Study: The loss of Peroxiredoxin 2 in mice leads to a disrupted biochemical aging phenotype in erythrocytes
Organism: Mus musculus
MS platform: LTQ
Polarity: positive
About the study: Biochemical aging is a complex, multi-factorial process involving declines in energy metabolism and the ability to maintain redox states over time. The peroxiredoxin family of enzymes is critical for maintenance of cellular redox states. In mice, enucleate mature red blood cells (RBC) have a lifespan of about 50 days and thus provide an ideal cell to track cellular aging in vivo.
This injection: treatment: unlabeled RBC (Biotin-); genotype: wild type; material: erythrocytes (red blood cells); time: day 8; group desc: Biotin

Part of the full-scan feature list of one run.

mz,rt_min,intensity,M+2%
296.2,6.73,1.0e4,-
411.5,6.76,5.1e4,-
295.4,6.76,2.0e4,-
329.3,6.76,1.4e4,-
265.1,6.77,1.1e4,-
806.1,6.78,1.8e4,-
410.1,6.84,1.6e4,-
412.5,6.85,1.1e4,-
129.2,6.91,7.7e4,-
131.1,6.91,7.1e4,-
127.2,6.91,6.9e4,-
145.1,6.91,5.7e4,-
105.1,6.91,5.6e4,-
104.1,6.91,4.1e4,-
103.2,6.91,3.8e4,-
128.2,6.91,3.2e4,-
132.1,6.91,3.0e4,-
411.1,6.91,2.9e4,-
113.1,6.91,2.9e4,-
141.2,6.91,2.2e4,-
144.2,6.91,2.2e4,-
111.1,6.91,1.2e4,-
112.2,6.91,1.1e4,-
295.9,6.91,1.8e4,-
337.2,6.91,9.7e3,-
806.4,6.96,1.3e4,-
410.7,7.02,1.9e4,-
804.7,7.04,1.4e4,-
411.5,7.16,2.6e4,-
411.2,7.20,2.6e4,-
126.2,7.21,1.3e4,-
412.0,7.24,1.6e4,-
410.5,7.25,1.6e4,-
806.1,7.30,1.7e4,-
411.1,7.32,2.1e4,-
148.1,7.33,8.1e4,-
336.6,7.39,1.0e4,-
410.5,7.40,1.8e4,-
329.4,7.43,1.3e4,-
411.4,7.45,3.2e4,-
